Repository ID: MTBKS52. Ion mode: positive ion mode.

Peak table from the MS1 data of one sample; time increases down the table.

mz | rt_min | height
499.500 | 17.34 | 2.0e1
841.777 | 17.34 | 2.0e1
479.433 | 17.34 | 1.7e1
689.649 | 17.34 | 5.9e1
734.744 | 17.34 | 5.3e1
561.507 | 17.34 | 4.5e1
506.463 | 17.34 | 3.7e1
443.326 | 17.34 | 3.7e1
905.735 | 17.34 | 3.0e1
486.500 | 17.34 | 2.5e1
107.966 | 17.34 | 2.4e1
654.603 | 17.35 | 6.6e1
629.560 | 17.35 | 5.8e1
716.680 | 17.35 | 5.4e1
585.486 | 17.35 | 3.8e1
492.438 | 17.35 | 3.5e1
447.887 | 17.35 | 3.2e1
509.469 | 17.35 | 2.8e1
143.067 | 17.35 | 2.5e1
751.768 | 17.35 | 2.3e1
945.796 | 17.35 | 1.8e1
698.638 | 17.36 | 6.5e1
583.577 | 17.36 | 5.6e1
556.570 | 17.36 | 3.5e1
605.893 | 17.36 | 3.0e1
809.849 | 17.36 | 2.6e1
478.432 | 17.36 | 2.2e1
1074.725 | 17.36 | 2.0e1
597.603 | 17.37 | 6.4e1
714.663 | 17.37 | 6.0e1
541.547 | 17.37 | 4.8e1
506.455 | 17.37 | 3.8e1
523.485 | 17.37 | 3.7e1
752.672 | 17.37 | 2.8e1
507.466 | 17.37 | 2.7e1
689.155 | 17.37 | 2.1e1
487.356 | 17.38 | 4.4e1
712.625 | 17.38 | 4.3e1
684.182 | 17.38 | 3.9e1
724.684 | 17.38 | 3.4e1
102.125 | 17.38 | 1.8e1
541.421 | 17.38 | 1.5e1
679.659 | 17.39 | 5.4e1
401.928 | 17.39 | 3.9e1
521.469 | 17.39 | 3.7e1
443.316 | 17.39 | 3.2e1
393.300 | 17.39 | 3.1e1
699.194 | 17.39 | 2.5e1
772.741 | 17.39 | 2.2e1
357.248 | 17.39 | 2.2e1
700.201 | 17.39 | 1.8e1
685.613 | 17.39 | 4.6e1
494.451 | 17.39 | 4.5e1
721.582 | 17.39 | 3.7e1
677.638 | 17.40 | 6.2e1
537.499 | 17.40 | 5.0e1
157.080 | 17.40 | 4.8e1
742.688 | 17.40 | 3.3e1
517.428 | 17.40 | 2.3e1
810.768 | 17.40 | 1.6e1
546.485 | 17.41 | 6.7e1
508.474 | 17.41 | 5.1e1
569.563 | 17.41 | 4.9e1
655.585 | 17.41 | 4.6e1
838.813 | 17.41 | 4.4e1
605.883 | 17.41 | 2.8e1
670.605 | 17.42 | 6.1e1
712.659 | 17.42 | 4.7e1
558.486 | 17.42 | 4.3e1
498.486 | 17.42 | 4.3e1
338.331 | 17.42 | 2.5e1
651.855 | 17.42 | 2.0e1
665.440 | 17.42 | 1.5e1
700.644 | 17.43 | 6.3e1
482.453 | 17.43 | 4.6e1
906.786 | 17.43 | 4.6e1
754.700 | 17.43 | 3.0e1
570.464 | 17.43 | 3.0e1
507.452 | 17.43 | 2.9e1
537.901 | 17.43 | 2.6e1
734.762 | 17.44 | 4.6e1
469.913 | 17.44 | 4.6e1
527.521 | 17.44 | 2.9e1
102.086 | 17.44 | 1.9e1
603.541 | 17.45 | 6.5e1
683.606 | 17.45 | 5.1e1
532.471 | 17.45 | 4.9e1
740.702 | 17.45 | 3.2e1
393.292 | 17.45 | 3.1e1
483.449 | 17.45 | 2.2e1
770.824 | 17.45 | 5.4e1
413.258 | 17.45 | 5.1e1
685.629 | 17.45 | 5.1e1
468.438 | 17.45 | 2.5e1
454.422 | 17.45 | 2.3e1
470.459 | 17.45 | 2.0e1
563.521 | 17.46 | 6.6e1
629.549 | 17.46 | 6.2e1
699.622 | 17.46 | 5.2e1
583.589 | 17.46 | 4.6e1
559.479 | 17.46 | 4.5e1
746.707 | 17.46 | 4.2e1
393.304 | 17.46 | 2.8e1
313.226 | 17.46 | 1.8e1
462.391 | 17.46 | 1.4e1
450.393 | 17.46 | 1.4e1
675.636 | 17.47 | 6.7e1
572.500 | 17.47 | 5.4e1
612.631 | 17.47 | 4.5e1
480.434 | 17.47 | 3.5e1
726.675 | 17.47 | 3.2e1
508.471 | 17.48 | 6.0e1
641.563 | 17.48 | 4.9e1
605.891 | 17.48 | 2.9e1
756.702 | 17.48 | 2.8e1
673.884 | 17.48 | 2.6e1
341.256 | 17.48 | 2.2e1
905.732 | 17.48 | 2.1e1
477.403 | 17.48 | 1.9e1
549.509 | 17.49 | 5.0e1
639.632 | 17.49 | 4.5e1
573.496 | 17.49 | 4.1e1
533.467 | 17.49 | 3.7e1
521.488 | 17.49 | 3.0e1
243.935 | 17.49 | 2.7e1
504.434 | 17.49 | 2.5e1
491.429 | 17.49 | 1.9e1
561.506 | 17.50 | 5.2e1
663.643 | 17.50 | 6.7e1
615.551 | 17.50 | 6.0e1
555.562 | 17.50 | 4.2e1
497.474 | 17.50 | 2.5e1
530.832 | 17.50 | 2.0e1
1110.771 | 17.50 | 1.7e1
597.592 | 17.51 | 6.0e1
665.663 | 17.51 | 6.0e1
696.633 | 17.51 | 5.0e1
535.493 | 17.51 | 4.8e1
513.509 | 17.52 | 2.2e1
357.252 | 17.52 | 1.7e1
698.638 | 17.53 | 6.7e1
732.725 | 17.53 | 4.1e1
705.678 | 17.53 | 3.8e1
533.462 | 17.53 | 2.7e1
619.426 | 17.53 | 2.5e1
603.541 | 17.54 | 6.7e1
673.619 | 17.54 | 6.5e1
600.532 | 17.54 | 6.1e1
539.523 | 17.54 | 5.8e1
541.523 | 17.54 | 5.4e1
655.586 | 17.54 | 5.2e1
549.499 | 17.54 | 4.9e1
519.453 | 17.54 | 3.5e1
754.678 | 17.54 | 3.1e1
514.520 | 17.54 | 2.7e1
505.442 | 17.54 | 2.0e1
537.506 | 17.55 | 4.9e1
525.503 | 17.55 | 3.8e1
484.470 | 17.55 | 3.0e1
614.550 | 17.56 | 6.7e1
581.574 | 17.56 | 6.4e1
560.508 | 17.56 | 6.4e1
115.083 | 17.56 | 6.1e1
628.575 | 17.56 | 5.9e1
718.690 | 17.56 | 5.2e1
708.492 | 17.56 | 4.8e1
525.495 | 17.56 | 3.9e1
664.445 | 17.56 | 2.9e1
655.599 | 17.56 | 5.2e1
129.986 | 17.56 | 3.2e1
521.482 | 17.56 | 2.7e1
945.810 | 17.56 | 2.0e1
186.145 | 17.57 | 2.7e1
393.290 | 17.57 | 2.4e1
629.556 | 17.58 | 5.8e1
584.586 | 17.58 | 4.7e1
558.478 | 17.58 | 3.8e1
639.514 | 17.58 | 3.0e1
880.738 | 17.59 | 2.6e1
734.622 | 17.59 | 1.9e1
513.509 | 17.59 | 1.6e1
667.658 | 17.60 | 3.9e1
452.407 | 17.60 | 2.4e1
338.332 | 17.60 | 2.3e1
102.125 | 17.61 | 5.2e1
421.318 | 17.61 | 4.8e1
508.466 | 17.61 | 3.6e1
585.492 | 17.61 | 3.6e1
462.843 | 17.61 | 1.9e1
572.512 | 17.61 | 3.5e1
923.789 | 17.61 | 2.5e1
399.306 | 17.61 | 2.3e1
491.433 | 17.61 | 1.9e1
721.574 | 17.62 | 5.9e1
991.791 | 17.62 | 2.2e1
964.749 | 17.62 | 2.0e1
469.917 | 17.63 | 5.8e1
673.616 | 17.63 | 5.5e1
549.502 | 17.63 | 3.9e1
855.813 | 17.63 | 3.3e1
787.790 | 17.63 | 3.3e1
447.896 | 17.63 | 3.2e1
503.419 | 17.63 | 1.9e1
107.964 | 17.63 | 1.8e1
591.544 | 17.64 | 6.2e1
512.497 | 17.64 | 4.9e1
870.761 | 17.64 | 4.4e1
682.629 | 17.64 | 4.1e1
724.683 | 17.64 | 3.9e1
781.157 | 17.64 | 2.6e1
723.725 | 17.64 | 2.2e1
1008.781 | 17.64 | 1.9e1
809.829 | 17.65 | 4.4e1
1006.745 | 17.65 | 3.7e1
1246.751 | 17.65 | 3.6e1
1285.723 | 17.65 | 1.8e1
1414.647 | 17.65 | 1.8e1
879.724 | 17.66 | 4.2e1
605.883 | 17.66 | 3.6e1
1074.719 | 17.66 | 3.3e1
1314.732 | 17.66 | 3.2e1
880.739 | 17.66 | 3.2e1
1382.730 | 17.66 | 2.9e1
294.930 | 17.66 | 1.7e1
661.607 | 17.67 | 6.0e1
710.640 | 17.67 | 5.8e1
938.754 | 17.67 | 5.7e1
741.853 | 17.67 | 4.9e1
406.323 | 17.67 | 4.1e1
719.640 | 17.67 | 3.7e1
1013.792 | 17.67 | 2.9e1
810.769 | 17.67 | 1.4e1
1211.690 | 17.67 | 1.3e1
631.567 | 17.67 | 6.5e1
583.584 | 17.67 | 4.1e1
521.470 | 17.67 | 3.9e1
242.921 | 17.67 | 2.8e1
597.599 | 17.68 | 4.8e1
569.577 | 17.68 | 4.5e1
571.479 | 17.68 | 4.0e1
697.614 | 17.68 | 3.9e1
877.823 | 17.68 | 3.5e1
531.438 | 17.68 | 3.4e1
683.601 | 17.68 | 3.3e1
766.691 | 17.68 | 2.4e1
537.504 | 17.69 | 4.8e1
685.423 | 17.69 | 4.4e1
1142.698 | 17.69 | 2.9e1
754.683 | 17.69 | 2.9e1
490.418 | 17.69 | 1.7e1
656.592 | 17.70 | 6.7e1
663.641 | 17.70 | 6.5e1
546.489 | 17.70 | 5.7e1
752.687 | 17.70 | 3.1e1
895.704 | 17.70 | 2.0e1
702.660 | 17.71 | 6.4e1
671.607 | 17.71 | 6.0e1
572.500 | 17.71 | 5.2e1
157.079 | 17.71 | 4.3e1
938.750 | 17.71 | 3.3e1
708.717 | 17.71 | 3.3e1
537.895 | 17.71 | 2.8e1
651.846 | 17.71 | 2.8e1
491.419 | 17.71 | 1.9e1
571.598 | 17.71 | 1.7e1
526.520 | 17.72 | 6.7e1
659.609 | 17.72 | 6.5e1
534.488 | 17.72 | 6.3e1
561.492 | 17.72 | 5.0e1
870.746 | 17.72 | 3.9e1
570.602 | 17.72 | 3.3e1
782.693 | 17.72 | 1.9e1
628.570 | 17.72 | 6.6e1
551.518 | 17.72 | 6.6e1
879.717 | 17.72 | 3.9e1
746.721 | 17.72 | 3.5e1
598.822 | 17.72 | 1.7e1
675.635 | 17.73 | 6.6e1
535.485 | 17.73 | 4.6e1
421.324 | 17.73 | 4.3e1
545.460 | 17.73 | 3.3e1
809.843 | 17.73 | 2.9e1
1074.726 | 17.73 | 2.5e1
1013.821 | 17.73 | 2.4e1
686.414 | 17.73 | 2.2e1
505.431 | 17.73 | 2.1e1
431.913 | 17.73 | 1.8e1
692.688 | 17.74 | 6.4e1
629.563 | 17.74 | 5.4e1
573.498 | 17.74 | 4.8e1
504.436 | 17.74 | 3.6e1
740.677 | 17.74 | 3.5e1
487.366 | 17.74 | 2.9e1
326.874 | 17.74 | 2.3e1
601.517 | 17.75 | 6.6e1
706.689 | 17.75 | 6.1e1
572.511 | 17.75 | 5.2e1
597.602 | 17.75 | 4.8e1
542.549 | 17.75 | 4.5e1
532.475 | 17.75 | 4.5e1
556.579 | 17.75 | 3.2e1
517.436 | 17.75 | 2.7e1
243.935 | 17.75 | 2.1e1
522.487 | 17.76 | 6.7e1
670.611 | 17.76 | 6.6e1
539.517 | 17.76 | 5.3e1
601.531 | 17.76 | 5.3e1
627.549 | 17.76 | 4.9e1
694.488 | 17.76 | 4.5e1
570.576 | 17.76 | 4.2e1
673.883 | 17.76 | 3.5e1
763.500 | 17.76 | 3.4e1
492.445 | 17.76 | 2.7e1
464.408 | 17.76 | 1.8e1
589.521 | 17.77 | 6.3e1
549.498 | 17.77 | 5.6e1
669.583 | 17.77 | 4.7e1
587.513 | 17.77 | 4.3e1
732.717 | 17.77 | 4.2e1
468.435 | 17.77 | 2.8e1
905.752 | 17.77 | 2.5e1
486.482 | 17.77 | 2.1e1
553.535 | 17.78 | 6.0e1
677.661 | 17.78 | 5.8e1
600.524 | 17.78 | 5.5e1
575.516 | 17.78 | 5.4e1
698.642 | 17.78 | 5.4e1
584.505 | 17.78 | 4.4e1
509.477 | 17.78 | 3.6e1
870.762 | 17.78 | 3.0e1
145.983 | 17.78 | 2.6e1
583.874 | 17.78 | 2.2e1
725.652 | 17.78 | 2.9e1
685.619 | 17.79 | 5.1e1
525.502 | 17.79 | 4.1e1
313.897 | 17.82 | 6.2e1
445.793 | 17.82 | 5.9e1
178.987 | 17.82 | 3.2e1
500.699 | 17.82 | 2.7e1
165.980 | 17.83 | 6.5e1
114.968 | 17.83 | 4.5e1
155.969 | 17.83 | 3.2e1
427.752 | 17.83 | 2.3e1
358.804 | 17.84 | 5.7e1
147.965 | 17.84 | 4.1e1
321.881 | 17.84 | 2.0e1
420.777 | 17.85 | 4.3e1
157.998 | 17.87 | 2.7e1
254.910 | 17.88 | 5.5e1
294.855 | 17.89 | 3.8e1
212.878 | 17.89 | 1.4e1
133.926 | 17.89 | 5.1e1
160.952 | 17.89 | 3.7e1
131.962 | 17.89 | 2.1e1
320.868 | 17.90 | 6.7e1
273.883 | 17.91 | 2.1e1
140.992 | 17.91 | 1.8e1
149.950 | 17.92 | 5.8e1
246.857 | 17.92 | 5.4e1
145.930 | 17.92 | 5.4e1
126.959 | 17.92 | 3.7e1
110.517 | 17.92 | 3.5e1
117.934 | 17.92 | 3.5e1
187.956 | 17.92 | 1.9e1
109.016 | 17.92 | 1.9e1
456.758 | 17.92 | 1.4e1
291.855 | 17.92 | 1.2e1
112.515 | 17.92 | 9.1e0
112.956 | 17.93 | 6.5e1
142.959 | 17.93 | 5.8e1
467.765 | 17.94 | 1.1e1
151.947 | 17.94 | 2.6e1
405.789 | 17.94 | 2.3e1
206.426 | 17.94 | 1.6e1
432.753 | 17.94 | 1.2e1
783.544 | 17.94 | 1.0e1
144.979 | 17.95 | 4.1e1
223.906 | 17.95 | 2.1e1
451.759 | 17.95 | 1.8e1
455.745 | 17.96 | 2.5e1
579.655 | 17.96 | 1.7e1
180.979 | 17.96 | 1.2e1
414.740 | 17.97 | 5.9e1
578.727 | 17.97 | 1.6e1
148.960 | 17.97 | 1.5e1
139.965 | 17.98 | 5.2e1
309.837 | 17.98 | 3.3e1
110.516 | 17.98 | 2.9e1
578.633 | 17.98 | 1.9e1
335.871 | 17.98 | 1.6e1
186.456 | 17.98 | 1.0e1
490.729 | 17.99 | 2.7e1
249.382 | 17.99 | 2.7e1
503.741 | 17.99 | 2.4e1
491.723 | 17.99 | 1.1e1
540.689 | 17.99 | 1.0e1
655.625 | 17.99 | 9.2e0
138.988 | 18.00 | 2.3e1
131.927 | 18.00 | 1.9e1
158.001 | 18.00 | 1.1e1
